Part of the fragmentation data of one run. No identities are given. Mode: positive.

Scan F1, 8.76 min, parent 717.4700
194.984 [1.000],
523.470 [0.159],
717.469 [0.149],
524.476 [0.071],
545.449 [0.039],
195.987 [0.037],
176.971 [0.029],
546.451 [0.023],
109.073 [0.017],
95.056 [0.014],
196.988 [0.013],
525.473 [0.012],
401.203 [0.011],
123.092 [0.010],
151.127 [0.010]

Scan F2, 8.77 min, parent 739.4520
739.451 [1.000],
198.955 [0.597],
216.967 [0.110],
475.239 [0.082],
497.225 [0.050],
199.960 [0.047],
287.184 [0.047],
176.971 [0.031],
498.224 [0.027],
423.184 [0.025],
476.244 [0.019],
737.444 [0.019],
665.406 [0.016],
226.941 [0.015],
158.943 [0.013]

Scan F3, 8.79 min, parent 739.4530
739.453 [1.000],
198.955 [0.762],
475.234 [0.079],
497.224 [0.077],
216.969 [0.076],
287.182 [0.060],
423.180 [0.053],
476.241 [0.031],
737.462 [0.029],
498.231 [0.026],
288.186 [0.023],
176.971 [0.023],
665.416 [0.021],
721.443 [0.018],
424.187 [0.018],
226.932 [0.017],
737.365 [0.015],
437.191 [0.014]

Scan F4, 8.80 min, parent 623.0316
540.002 [1.000],
623.031 [0.872],
558.015 [0.359],
477.988 [0.313],
475.988 [0.216],
413.970 [0.155],
393.963 [0.154],
455.988 [0.141],
541.006 [0.116],
415.966 [0.111],
331.945 [0.106],
351.951 [0.106],
457.980 [0.067],
559.013 [0.062],
411.982 [0.059],
289.933 [0.056],
478.984 [0.054],
283.251 [0.049]

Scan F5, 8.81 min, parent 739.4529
739.453 [1.000],
198.956 [0.810],
216.968 [0.141],
497.221 [0.120],
475.239 [0.096],
287.183 [0.067],
423.186 [0.057],
176.972 [0.036],
476.246 [0.035],
299.248 [0.026],
437.192 [0.024],
665.411 [0.020],
199.958 [0.018],
498.228 [0.017],
226.935 [0.017],
736.508 [0.015],
217.970 [0.013],
479.208 [0.013]

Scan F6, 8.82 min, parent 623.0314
540.004 [1.000],
623.032 [0.967],
477.986 [0.397],
558.016 [0.347],
475.988 [0.240],
455.987 [0.226],
393.966 [0.215],
331.943 [0.132],
413.974 [0.124],
415.969 [0.119],
283.252 [0.094],
541.004 [0.088],
457.978 [0.081],
351.951 [0.063],
411.975 [0.060],
125.966 [0.056],
311.287 [0.054],
269.920 [0.053]

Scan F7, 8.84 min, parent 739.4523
739.453 [1.000],
198.956 [0.745],
216.967 [0.108],
475.237 [0.085],
497.218 [0.053],
287.183 [0.039],
423.185 [0.034],
498.226 [0.034],
476.242 [0.033],
158.941 [0.025],
199.958 [0.025],
176.974 [0.023],
401.199 [0.019],
226.938 [0.014],
665.414 [0.014],
437.185 [0.012],
194.980 [0.012]

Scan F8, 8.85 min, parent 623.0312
540.005 [1.000],
623.032 [0.922],
477.985 [0.360],
558.017 [0.264],
475.990 [0.239],
393.964 [0.228],
455.983 [0.200],
331.944 [0.124],
415.965 [0.122],
541.012 [0.103],
351.950 [0.099],
559.017 [0.079],
413.967 [0.076],
457.984 [0.074],
478.981 [0.065],
283.253 [0.059],
289.932 [0.051],
329.947 [0.049]

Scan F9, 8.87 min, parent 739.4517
739.453 [1.000],
198.956 [0.653],
475.240 [0.078],
497.220 [0.056],
216.967 [0.055],
287.185 [0.045],
423.181 [0.033],
498.226 [0.030],
217.973 [0.020],
665.418 [0.016],
737.391 [0.015],
226.937 [0.014],
437.192 [0.014],
199.960 [0.013],
476.243 [0.013],
299.244 [0.013]

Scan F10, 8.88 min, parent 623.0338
540.004 [1.000],
623.031 [0.808],
477.985 [0.364],
558.012 [0.311],
475.991 [0.190],
415.964 [0.167],
393.963 [0.160],
455.984 [0.123],
413.970 [0.112],
331.943 [0.105],
541.008 [0.083],
457.978 [0.081],
373.955 [0.066],
287.934 [0.049],
478.983 [0.048],
333.938 [0.048],
292.911 [0.045],
411.975 [0.045]

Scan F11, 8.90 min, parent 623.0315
540.004 [1.000],
623.031 [0.870],
477.985 [0.369],
558.016 [0.282],
393.964 [0.232],
475.991 [0.161],
331.944 [0.131],
413.969 [0.124],
455.982 [0.119],
415.967 [0.101],
457.980 [0.070],
541.009 [0.070],
351.953 [0.063],
311.286 [0.062],
395.967 [0.051],
287.938 [0.047],
247.919 [0.046],
352.932 [0.045]

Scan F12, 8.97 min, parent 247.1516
124.061 [1.000],
148.064 [0.275],
125.064 [0.104],
107.032 [0.066],
165.092 [0.060],
83.029 [0.051],
149.067 [0.031],
166.096 [0.021]

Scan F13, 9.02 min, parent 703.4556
194.983 [1.000],
509.452 [0.192],
703.456 [0.127],
226.937 [0.068],
510.457 [0.055],
196.988 [0.050],
531.432 [0.045],
265.129 [0.043],
109.074 [0.041],
195.994 [0.040],
176.974 [0.039],
607.394 [0.036]

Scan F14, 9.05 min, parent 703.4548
194.984 [1.000],
509.455 [0.197],
703.452 [0.190],
510.448 [0.072],
701.388 [0.072],
226.934 [0.054],
158.941 [0.052],
531.427 [0.043],
659.355 [0.042],
95.054 [0.038],
195.986 [0.036],
123.091 [0.035],
107.938 [0.032],
551.316 [0.030],
176.978 [0.029],
196.974 [0.029]

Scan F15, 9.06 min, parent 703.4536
194.984 [1.000],
703.453 [0.250],
509.455 [0.171],
510.455 [0.146],
531.432 [0.060],
607.398 [0.052],
158.940 [0.051],
195.988 [0.050],
176.970 [0.041],
701.413 [0.041],
461.227 [0.040],
663.453 [0.039],
115.010 [0.035],
196.986 [0.034],
701.481 [0.033]

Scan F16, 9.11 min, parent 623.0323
540.004 [1.000],
623.032 [0.965],
477.985 [0.401],
558.016 [0.309],
475.991 [0.237],
393.963 [0.216],
455.986 [0.155],
415.966 [0.133],
413.970 [0.123],
331.942 [0.107],
541.005 [0.093],
351.952 [0.066],
289.931 [0.058],
457.983 [0.046],
269.926 [0.046],
478.983 [0.041]

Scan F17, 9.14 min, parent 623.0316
540.004 [1.000],
623.033 [0.973],
558.015 [0.361],
477.987 [0.335],
393.963 [0.236],
475.991 [0.210],
455.981 [0.195],
413.971 [0.129],
331.944 [0.126],
415.966 [0.118],
541.005 [0.089],
457.981 [0.076],
351.953 [0.073],
290.913 [0.060],
289.932 [0.059],
353.946 [0.051],
373.956 [0.049],
333.939 [0.046]

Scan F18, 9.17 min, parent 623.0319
540.004 [1.000],
623.032 [0.889],
477.986 [0.322],
558.015 [0.238],
393.963 [0.186],
475.989 [0.184],
455.984 [0.154],
415.965 [0.125],
413.973 [0.117],
331.945 [0.089],
541.010 [0.079],
351.952 [0.068],
289.931 [0.059],
457.979 [0.053],
329.949 [0.048],
290.916 [0.042],
287.938 [0.042],
478.985 [0.040]

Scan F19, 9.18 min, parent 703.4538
194.984 [1.000],
509.455 [0.155],
703.455 [0.126],
510.460 [0.072],
195.987 [0.045],
531.436 [0.045],
701.397 [0.036],
95.055 [0.034],
226.933 [0.025],
532.449 [0.024],
511.455 [0.019],
196.986 [0.019],
535.475 [0.019],
158.945 [0.018],
211.191 [0.017],
659.376 [0.014]

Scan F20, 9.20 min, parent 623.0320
540.004 [1.000],
623.032 [0.983],
477.986 [0.326],
558.016 [0.296],
475.989 [0.212],
455.984 [0.199],
393.965 [0.193],
413.971 [0.135],
415.966 [0.134],
331.943 [0.104],
289.934 [0.083],
541.009 [0.083],
351.951 [0.070],
457.979 [0.056],
395.959 [0.048],
478.985 [0.047],
353.946 [0.040]

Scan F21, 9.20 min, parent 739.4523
739.453 [1.000],
198.956 [0.646],
216.968 [0.106],
497.223 [0.067],
475.240 [0.062],
287.185 [0.042],
423.179 [0.032],
176.973 [0.029],
476.244 [0.026],
199.958 [0.022],
498.225 [0.016],
194.982 [0.014],
401.202 [0.013],
665.415 [0.012],
288.186 [0.011],
226.937 [0.011],
737.436 [0.011],
299.249 [0.011]

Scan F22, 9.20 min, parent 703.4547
194.984 [1.000],
509.455 [0.218],
703.453 [0.121],
510.455 [0.087],
195.989 [0.067],
701.394 [0.045],
109.074 [0.043],
531.437 [0.043],
535.471 [0.035],
176.971 [0.029],
226.936 [0.027],
216.905 [0.024],
475.233 [0.022],
549.445 [0.020],
184.867 [0.018],
659.364 [0.016],
523.462 [0.016],
532.441 [0.015]

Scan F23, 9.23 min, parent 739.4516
739.452 [1.000],
198.956 [0.658],
216.968 [0.091],
475.239 [0.076],
497.221 [0.073],
287.183 [0.035],
423.183 [0.034],
199.962 [0.028],
176.971 [0.023],
498.225 [0.020],
721.446 [0.017],
665.418 [0.016],
476.239 [0.015],
401.199 [0.015],
194.984 [0.014],
299.244 [0.012],
226.935 [0.010],
737.439 [0.009]

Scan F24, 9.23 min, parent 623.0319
623.031 [1.000],
540.004 [0.982],
477.986 [0.359],
558.015 [0.290],
475.990 [0.206],
393.964 [0.165],
455.984 [0.154],
415.965 [0.131],
541.007 [0.129],
331.945 [0.112],
413.972 [0.109],
351.952 [0.091],
457.980 [0.059],
290.915 [0.053],
289.932 [0.052],
373.959 [0.051],
311.937 [0.049],
291.927 [0.047]

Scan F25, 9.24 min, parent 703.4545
194.984 [1.000],
703.454 [0.176],
509.455 [0.157],
226.935 [0.086],
510.458 [0.083],
176.973 [0.056],
195.988 [0.048],
531.435 [0.047],
158.941 [0.040],
511.458 [0.033],
535.472 [0.029],
701.400 [0.027],
216.903 [0.021],
200.934 [0.019],
362.918 [0.017],
461.231 [0.017],
137.108 [0.016],
83.054 [0.015]

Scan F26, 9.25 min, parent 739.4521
739.451 [1.000],
198.956 [0.688],
216.967 [0.087],
497.222 [0.079],
475.240 [0.073],
287.183 [0.052],
199.958 [0.033],
423.180 [0.025],
476.244 [0.022],
665.412 [0.018],
176.972 [0.016],
226.937 [0.016],
288.188 [0.016],
498.223 [0.015],
158.941 [0.012],
200.934 [0.011],
737.423 [0.010],
721.434 [0.009]

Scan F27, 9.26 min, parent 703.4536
194.983 [1.000],
226.935 [0.288],
509.457 [0.192],
703.454 [0.112],
510.454 [0.090],
195.987 [0.057],
90.946 [0.046],
531.438 [0.038],
362.920 [0.036],
158.944 [0.031],
176.970 [0.030],
701.401 [0.029],
535.471 [0.027],
95.056 [0.024],
511.454 [0.018],
532.438 [0.017],
211.188 [0.015],
294.931 [0.015]

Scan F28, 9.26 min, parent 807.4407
739.451 [1.000],
283.006 [0.500],
740.457 [0.339],
198.955 [0.273],
741.459 [0.085],
523.471 [0.081],
226.937 [0.070],
805.492 [0.067],
475.243 [0.044],
158.942 [0.033],
199.960 [0.029],
285.012 [0.029],
284.010 [0.026],
545.457 [0.026],
524.475 [0.025],
216.964 [0.025],
807.435 [0.024],
336.911 [0.021]

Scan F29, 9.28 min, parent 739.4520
739.451 [1.000],
198.955 [0.699],
216.968 [0.097],
475.240 [0.077],
497.223 [0.066],
287.185 [0.035],
423.180 [0.034],
216.905 [0.025],
498.227 [0.024],
199.960 [0.020],
176.972 [0.019],
476.241 [0.018],
665.422 [0.018],
226.936 [0.017],
721.447 [0.016],
194.985 [0.014],
200.959 [0.013],
401.199 [0.012]

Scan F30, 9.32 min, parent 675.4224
194.983 [1.000],
481.422 [0.230],
675.422 [0.140],
482.424 [0.122],
195.988 [0.044],
216.906 [0.043],
196.988 [0.030],
206.877 [0.029],
109.074 [0.022],
503.400 [0.020],
95.057 [0.020],
176.971 [0.020]

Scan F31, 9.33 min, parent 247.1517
124.061 [1.000],
148.064 [0.245],
107.032 [0.101],
165.093 [0.063],
125.064 [0.053],
189.093 [0.031],
83.029 [0.024],
66.000 [0.016],
149.065 [0.012]

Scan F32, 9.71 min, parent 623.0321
540.004 [1.000],
623.031 [0.956],
477.985 [0.387],
558.015 [0.328],
475.989 [0.227],
393.963 [0.216],
455.982 [0.202],
415.966 [0.149],
413.971 [0.145],
331.944 [0.118],
541.006 [0.104],
351.951 [0.095],
457.980 [0.067],
289.930 [0.062],
287.935 [0.053],
290.914 [0.048],
395.958 [0.047],
373.957 [0.047]

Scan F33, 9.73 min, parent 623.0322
540.003 [1.000],
623.032 [0.960],
477.985 [0.388],
558.014 [0.323],
393.963 [0.245],
475.988 [0.232],
455.981 [0.197],
413.971 [0.159],
415.966 [0.155],
331.945 [0.124],
541.005 [0.101],
351.952 [0.093],
289.931 [0.072],
457.978 [0.060],
287.936 [0.056],
478.983 [0.047],
290.916 [0.046],
353.946 [0.045]

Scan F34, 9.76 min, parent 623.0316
540.003 [1.000],
623.032 [0.947],
477.986 [0.397],
558.015 [0.331],
475.989 [0.249],
393.963 [0.231],
455.984 [0.184],
413.971 [0.150],
415.966 [0.148],
331.944 [0.123],
541.007 [0.100],
351.951 [0.082],
289.930 [0.076],
457.979 [0.063],
290.917 [0.048],
329.949 [0.046],
291.927 [0.045],
353.947 [0.044]

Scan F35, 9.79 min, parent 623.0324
540.004 [1.000],
623.031 [0.983],
477.986 [0.352],
558.015 [0.324],
393.964 [0.212],
475.990 [0.190],
455.983 [0.179],
413.971 [0.129],
415.967 [0.128],
331.944 [0.114],
541.007 [0.101],
351.950 [0.071],
457.980 [0.067],
289.932 [0.057],
353.948 [0.048],
373.957 [0.045],
395.961 [0.041]

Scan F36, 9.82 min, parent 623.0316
623.031 [1.000],
540.004 [0.914],
477.985 [0.335],
558.015 [0.303],
393.964 [0.189],
475.990 [0.186],
455.983 [0.180],
413.971 [0.123],
415.966 [0.120],
331.944 [0.103],
541.006 [0.092],
351.953 [0.071],
289.931 [0.064],
457.978 [0.047]

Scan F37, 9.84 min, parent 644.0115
644.010 [1.000],
70.031 [0.191],
129.076 [0.176],
86.029 [0.142],
127.061 [0.139],
622.028 [0.130],
143.059 [0.111],
155.059 [0.108],
115.060 [0.107],
120.053 [0.107],
143.095 [0.091],
86.066 [0.079],
156.056 [0.076],
136.052 [0.069],
110.043 [0.067],
116.043 [0.065],
84.049 [0.061],
186.103 [0.057]

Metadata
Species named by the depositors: Skin microbe isolates
Acquired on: impact HD
Preparation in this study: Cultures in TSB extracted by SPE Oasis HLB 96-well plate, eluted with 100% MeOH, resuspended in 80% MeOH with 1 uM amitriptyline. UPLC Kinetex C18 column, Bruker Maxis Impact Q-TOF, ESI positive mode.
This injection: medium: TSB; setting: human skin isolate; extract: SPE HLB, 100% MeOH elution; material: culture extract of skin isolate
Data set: Human Skin Microbiome Isolates
